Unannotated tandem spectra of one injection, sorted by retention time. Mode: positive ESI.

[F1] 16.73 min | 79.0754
(61.0108,35),
(62.0187,8),
(62.9901,4),
(63.9979,100)

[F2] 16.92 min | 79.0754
(61.0109,33),
(62.0187,8),
(62.9901,3),
(63.9979,100)

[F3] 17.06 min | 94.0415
(55.0182,1),
(65.0388,2),
(66.0466,18),
(92.0578,1),
(94.0415,100)

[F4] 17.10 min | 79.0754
(61.0108,35),
(62.0187,8),
(62.9901,4),
(63.9979,100)

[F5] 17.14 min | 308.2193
(57.0701,1),
(81.0701,1),
(85.0648,1),
(95.0858,1),
(109.1014,1),
(125.0963,1),
(133.0761,1),
(133.1014,1),
(137.0963,1),
(151.1119,1),
(161.0964,1),
(175.1122,1),
(179.1069,1),
(193.1228,2),
(194.1155,23),
(208.1311,14),
(245.1907,1),
(263.2010,1),
(273.1851,3),
(290.2112,1),
(291.1954,5),
(308.2199,100)

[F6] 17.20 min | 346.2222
(57.0243,29),
(60.0804,29),
(93.0703,41),
(95.0857,48),
(104.9332,37),
(107.0858,49),
(119.0858,42),
(121.1017,51),
(133.1013,58),
(134.0715,88),
(147.1170,42),
(163.1120,36),
(228.1363,33),
(274.1696,44),
(294.2744,33),
(311.1671,39),
(314.1211,31),
(314.1834,34),
(316.2247,31),
(324.9542,29),
(328.1581,47),
(328.1942,100)

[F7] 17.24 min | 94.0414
(55.0182,1),
(65.0388,2),
(66.0466,18),
(92.0579,1),
(94.0415,100)

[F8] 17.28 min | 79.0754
(61.0109,35),
(62.0187,8),
(62.9901,3),
(63.9979,100)

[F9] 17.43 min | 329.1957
(69.0336,2),
(98.9844,100),
(116.9949,2),
(121.1014,2),
(131.0108,1),
(149.1328,2),
(159.1171,2),
(174.9924,8),
(176.9896,4),
(177.1277,41),
(187.1122,2),
(205.1226,77),
(209.1540,2),
(215.1071,2),
(219.1383,4),
(233.1175,9),
(237.1488,14),
(265.1436,20),
(283.1697,2),
(311.1639,3),
(311.1995,2),
(329.1931,18)

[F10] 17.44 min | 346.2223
(69.0702,45),
(81.0699,59),
(95.0856,70),
(107.0858,66),
(109.1013,72),
(121.1015,52),
(132.0236,49),
(134.0714,87),
(135.1166,58),
(253.2329,61),
(274.1713,86),
(323.3634,47),
(327.6722,58),
(328.1952,100)

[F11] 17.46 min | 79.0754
(61.0108,34),
(62.0187,8),
(62.9901,4),
(63.9979,100)

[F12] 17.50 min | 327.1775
(89.0598,1),
(95.0859,1),
(98.9844,23),
(121.1012,1),
(133.1014,1),
(142.9388,1),
(145.1014,1),
(159.1168,1),
(161.0960,1),
(174.9925,3),
(175.1118,1),
(189.0914,1),
(203.1065,1),
(255.1570,1),
(269.1719,1),
(281.1537,1),
(281.1917,1),
(295.1333,1),
(309.1497,2),
(309.1852,2),
(310.2385,1),
(327.1778,100)

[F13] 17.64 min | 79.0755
(61.0109,35),
(62.0187,8),
(62.9902,4),
(63.9979,100)

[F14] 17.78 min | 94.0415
(53.0389,1),
(65.0388,2),
(66.0466,19),
(92.0579,2),
(94.0416,100)

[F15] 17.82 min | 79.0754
(61.0108,34),
(62.0187,8),
(62.9901,3),
(63.9979,100)

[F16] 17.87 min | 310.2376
(57.0702,14),
(67.0544,5),
(81.0701,4),
(95.0857,5),
(109.1013,16),
(121.1013,5),
(127.1119,21),
(139.0755,5),
(139.1120,4),
(149.0964,8),
(163.1118,5),
(181.1225,9),
(187.1232,9),
(195.1384,7),
(204.1103,8),
(229.1954,3),
(247.2058,17),
(265.2165,4),
(275.2007,36),
(292.2274,8),
(293.2112,100),
(310.2358,70)

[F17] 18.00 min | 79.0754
(61.0108,34),
(62.0187,9),
(62.9901,4),
(63.9979,100)

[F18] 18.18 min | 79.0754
(61.0109,34),
(62.0187,8),
(62.9901,4),
(63.9979,100)

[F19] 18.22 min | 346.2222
(64.9563,53),
(69.0700,62),
(81.0702,92),
(83.0857,86),
(85.0649,53),
(91.0543,62),
(107.0857,78),
(109.1014,67),
(178.8446,59),
(240.1839,62),
(271.1783,73),
(274.1724,78),
(284.2955,100),
(299.8944,59),
(328.1983,96),
(328.2287,89)

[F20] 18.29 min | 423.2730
(62.9819,1),
(69.0701,1),
(81.0701,1),
(89.0597,1),
(95.0857,1),
(107.0857,1),
(109.1014,1),
(110.0339,2),
(123.0418,1),
(181.0478,1),
(210.0864,2),
(290.2092,37),
(355.1474,1),
(367.1359,1),
(405.2041,1),
(423.2736,100)

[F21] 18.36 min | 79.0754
(61.0108,35),
(62.0187,8),
(62.9901,4),
(63.9979,100)

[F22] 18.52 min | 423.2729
(103.0394,1),
(110.0345,1),
(123.0424,1),
(210.0865,2),
(290.2092,45),
(304.2250,2),
(405.2035,1),
(423.2734,100)

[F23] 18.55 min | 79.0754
(61.0109,34),
(62.0187,8),
(62.9901,3),
(63.9979,100)

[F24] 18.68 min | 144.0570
(115.0543,3),
(116.0577,4),
(116.0622,8),
(128.0623,9),
(129.0656,86),
(142.0736,5),
(144.0574,100)

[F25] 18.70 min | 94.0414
(55.0181,1),
(65.0387,2),
(66.0466,19),
(94.0415,100)

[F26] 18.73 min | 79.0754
(61.0108,33),
(62.0187,8),
(62.9901,3),
(63.9979,100)

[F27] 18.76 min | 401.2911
(57.0701,8),
(81.0700,7),
(83.0856,8),
(95.0857,11),
(109.1015,8),
(111.0807,11),
(121.1013,10),
(123.1168,6),
(127.1118,6),
(128.1071,10),
(134.0715,52),
(135.1172,7),
(139.0755,26),
(156.1022,21),
(202.1593,21),
(205.1955,11),
(220.1698,48),
(233.1897,7),
(356.2581,9),
(373.2855,6),
(384.2649,12),
(401.2877,100)

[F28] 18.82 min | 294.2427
(57.0702,19),
(69.0701,8),
(71.0857,10),
(81.0700,10),
(93.0701,9),
(95.0857,10),
(109.1014,10),
(119.0856,8),
(121.1013,11),
(127.1119,10),
(133.1013,10),
(135.1170,9),
(137.0962,8),
(139.1120,9),
(151.1119,10),
(165.1276,9),
(179.1433,48),
(193.1591,11),
(249.2218,6),
(259.2060,8),
(277.2164,48),
(294.2408,100)

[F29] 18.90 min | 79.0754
(61.0109,35),
(62.0187,8),
(62.9901,3),
(63.9979,100)

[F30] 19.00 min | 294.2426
(57.0701,21),
(67.0544,19),
(69.0700,28),
(81.0700,26),
(93.0700,20),
(95.0857,20),
(107.0856,23),
(109.1013,18),
(121.1014,15),
(123.0806,27),
(125.0962,22),
(133.1013,20),
(135.1170,36),
(137.0962,16),
(151.1119,19),
(153.1275,23),
(179.1432,42),
(193.1590,18),
(249.2216,16),
(259.2054,16),
(277.2163,76),
(294.2412,100)

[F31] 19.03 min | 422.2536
(145.1880,23),
(210.7960,32),
(231.7845,25),
(263.1427,26),
(267.1375,30),
(277.1224,31),
(281.1541,100),
(308.2951,35),
(318.8551,33),
(324.3642,23),
(336.2131,33),
(341.1753,73)

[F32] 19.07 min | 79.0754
(61.0109,34),
(62.0187,8),
(62.9901,3),
(63.9979,100)

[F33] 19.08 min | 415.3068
(57.0702,14),
(67.0544,12),
(71.0857,15),
(81.0701,17),
(95.0857,11),
(97.1014,9),
(107.0857,16),
(109.1014,10),
(120.0558,97),
(123.1171,11),
(125.0964,13),
(135.0806,10),
(141.1276,30),
(170.1178,28),
(202.1593,11),
(220.1698,54),
(231.1495,36),
(261.2214,11),
(279.2322,20),
(370.2745,9),
(398.2809,26),
(415.3036,100)

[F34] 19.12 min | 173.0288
(83.0492,1),
(101.0597,2),
(111.0442,3),
(116.9664,5),
(117.0700,1),
(129.0548,1),
(130.9820,9),
(131.0857,5),
(141.0024,1),
(144.9977,10),
(145.1014,5),
(154.9820,1),
(155.0705,4),
(156.9976,6),
(159.0134,100),
(173.0291,27)

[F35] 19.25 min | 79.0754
(61.0109,34),
(62.0187,8),
(62.9901,3),
(63.9979,100)

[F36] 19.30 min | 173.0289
(83.0493,1),
(101.0600,2),
(111.0443,4),
(116.9663,5),
(117.0701,1),
(129.0547,1),
(130.9821,9),
(131.0858,5),
(141.0025,1),
(144.9977,12),
(145.1015,4),
(155.0705,3),
(156.9978,6),
(159.0134,100),
(173.0292,28)

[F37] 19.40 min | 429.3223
(57.0701,16),
(67.0544,12),
(71.0856,17),
(81.0700,20),
(95.0857,12),
(107.0856,21),
(109.1014,17),
(125.0963,14),
(134.0603,14),
(134.0714,100),
(135.0806,16),
(141.1275,26),
(170.1177,42),
(207.0918,29),
(216.1748,27),
(234.1854,70),
(245.1649,38),
(279.2318,21),
(384.2902,14),
(401.3165,15),
(412.2960,21),
(429.3192,61)

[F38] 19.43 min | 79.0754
(61.0108,34),
(62.0187,8),
(62.9901,4),
(63.9979,100)

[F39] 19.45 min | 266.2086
(73.0765,4),
(81.0700,9),
(83.0856,6),
(95.0857,9),
(97.1010,7),
(104.8633,4),
(109.1013,11),
(133.1014,5),
(151.1120,7),
(249.2213,10),
(266.2094,100)

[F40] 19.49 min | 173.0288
(111.0443,3),
(116.9663,5),
(130.9821,9),
(131.0858,4),
(141.0029,1),
(144.9977,10),
(145.1014,3),
(155.0705,3),
(156.9977,6),
(159.0134,100),
(173.0291,27)

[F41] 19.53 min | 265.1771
(57.0701,2),
(69.0700,2),
(81.0312,100),
(81.0700,3),
(83.0856,5),
(95.0857,3),
(107.0857,2),
(109.0262,13),
(109.1013,3),
(123.1169,2),
(127.0367,39),
(159.1170,2),
(177.1277,4),
(179.1409,18),
(197.1511,2),
(205.1229,4),
(205.1593,2),
(209.1332,1),
(223.1480,2),
(247.1483,2),
(247.1688,2),
(265.1782,27)

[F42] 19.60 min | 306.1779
(128.9986,3),
(130.8764,3),
(136.1547,3),
(158.9238,3),
(180.0365,3),
(206.9225,3),
(224.0393,3),
(228.1831,7),
(257.1277,3),
(306.1740,100)

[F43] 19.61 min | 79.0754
(61.0109,34),
(62.0187,8),
(62.9901,3),
(63.9979,100)

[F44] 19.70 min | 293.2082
(67.0545,3),
(69.0701,5),
(81.0699,3),
(95.0857,5),
(107.0858,3),
(109.1014,6),
(119.0855,4),
(121.1015,4),
(123.0239,3),
(123.1170,3),
(133.1010,3),
(147.1175,3),
(149.0965,3),
(149.1327,3),
(163.1240,2),
(201.9340,2),
(222.2330,3),
(243.2114,8),
(275.1423,3),
(275.1802,4),
(275.1998,6),
(293.2094,100)

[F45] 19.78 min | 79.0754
(61.0109,33),
(62.0187,9),
(62.9901,4),
(63.9979,100)

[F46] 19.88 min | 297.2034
(57.0701,1),
(62.9819,1),
(67.0542,1),
(71.0855,1),
(81.0700,1),
(83.0857,1),
(95.0856,2),
(109.1013,1),
(121.1013,1),
(123.1168,1),
(135.0803,1),
(161.0188,1),
(173.1324,1),
(195.1176,1),
(197.1331,1),
(205.1221,1),
(209.0131,1),
(247.2424,1),
(251.1793,2),
(279.1738,2),
(279.2108,1),
(297.2036,100)

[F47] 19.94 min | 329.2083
(57.0702,5),
(62.9820,8),
(95.0858,3),
(109.1014,4),
(129.0184,32),
(133.1015,3),
(139.0027,5),
(157.0133,13),
(178.9459,3),
(185.0812,7),
(187.1120,100),
(194.9197,16),
(199.1125,6),
(205.1226,5),
(213.1274,4),
(227.1433,7),
(269.1899,14),
(297.0465,7),
(297.1838,7),
(311.1993,8),
(311.2368,3),
(329.2082,45)

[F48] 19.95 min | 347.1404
(57.0700,100),
(62.9819,79),
(69.9212,44),
(89.0597,69),
(95.0855,60),
(119.8667,46),
(167.0314,59),
(279.7884,52),
(315.1730,57),
(315.1918,90),
(329.2084,79)

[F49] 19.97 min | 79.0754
(61.0109,34),
(62.0187,8),
(62.9901,3),
(63.9979,100)

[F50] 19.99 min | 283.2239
(57.0701,1),
(62.9820,1),
(69.0701,1),
(81.0700,1),
(83.0856,2),
(89.0597,1),
(95.0856,3),
(97.1012,2),
(109.1013,3),
(121.1013,1),
(123.1167,2),
(135.1170,1),
(137.1328,1),
(149.1321,1),
(163.1481,1),
(195.0808,1),
(233.2265,1),
(237.1631,1),
(251.1812,2),
(265.1589,2),
(265.1956,2),
(283.2245,100)

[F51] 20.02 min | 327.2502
(57.0702,1),
(62.9819,1),
(89.0600,1),
(178.9460,2),
(255.1571,1),
(309.1835,1),
(327.2506,100)

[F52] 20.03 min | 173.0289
(101.0597,1),
(111.0442,3),
(116.9663,5),
(126.9871,1),
(129.0547,1),
(130.9820,9),
(131.0856,2),
(141.0029,1),
(144.9976,11),
(145.1012,2),
(154.9817,1),
(155.0703,2),
(156.9977,6),
(159.0133,100),
(173.0291,28)

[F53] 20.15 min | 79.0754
(61.0109,34),
(62.0187,8),
(62.9901,4),
(63.9979,100)

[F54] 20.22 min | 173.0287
(80.9452,1),
(111.0442,2),
(116.9662,4),
(130.9820,10),
(131.0858,1),
(141.0028,1),
(144.9977,12),
(145.1013,1),
(154.9820,1),
(155.0705,2),
(156.9977,6),
(159.0134,100),
(171.0133,1),
(173.0291,29)

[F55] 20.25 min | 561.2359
(127.0368,1),
(155.0682,1),
(171.0630,1),
(243.1207,1),
(449.1107,1),
(525.3513,16),
(525.8518,1),
(561.2366,100)

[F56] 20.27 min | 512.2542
(57.0702,4),
(59.0494,2),
(71.0858,2),
(85.1013,2),
(87.0443,2),
(89.0599,55),
(133.0861,29),
(177.1125,4),
(217.0184,6),
(301.1123,100),
(345.1386,6),
(389.1650,2)

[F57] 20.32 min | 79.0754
(61.0109,34),
(62.0187,8),
(62.9901,4),
(63.9979,100)

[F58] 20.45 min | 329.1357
(62.9819,4),
(108.9479,2),
(129.0184,12),
(134.0403,2),
(157.0129,6),
(178.9454,2),
(194.9192,10),
(201.8827,3),
(205.1217,4),
(297.1835,3),
(311.2373,3),
(329.1362,100)

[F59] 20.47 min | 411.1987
(57.0702,1),
(73.0284,1),
(90.9769,1),
(97.9069,1),
(110.9458,1),
(142.9391,1),
(160.2093,1),
(163.2112,1),
(178.9458,2),
(194.9198,2),
(281.9540,1),
(327.0782,25),
(327.0995,2),
(343.1306,2),
(343.2213,2),
(365.1629,1),
(369.1254,16),
(394.9454,1),
(411.1993,100)

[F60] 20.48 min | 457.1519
(345.0273,2),
(399.3070,2),
(457.1525,100)

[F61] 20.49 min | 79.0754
(61.0109,33),
(62.0187,8),
(62.9901,3),
(63.9979,100)

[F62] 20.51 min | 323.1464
(51.9654,1),
(62.9818,2),
(68.9837,1),
(107.0854,1),
(178.9369,1),
(186.9124,2),
(186.9534,1),
(218.1955,1),
(220.1385,1),
(220.8833,2),
(232.8832,1),
(291.1934,1),
(323.1459,100)

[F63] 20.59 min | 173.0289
(101.0599,1),
(111.0441,2),
(116.9664,5),
(130.9821,9),
(131.0856,1),
(144.9977,11),
(154.9821,1),
(155.0704,2),
(156.9978,6),
(159.0134,100),
(173.0291,27)

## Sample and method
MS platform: Q Exactive HF
Preparation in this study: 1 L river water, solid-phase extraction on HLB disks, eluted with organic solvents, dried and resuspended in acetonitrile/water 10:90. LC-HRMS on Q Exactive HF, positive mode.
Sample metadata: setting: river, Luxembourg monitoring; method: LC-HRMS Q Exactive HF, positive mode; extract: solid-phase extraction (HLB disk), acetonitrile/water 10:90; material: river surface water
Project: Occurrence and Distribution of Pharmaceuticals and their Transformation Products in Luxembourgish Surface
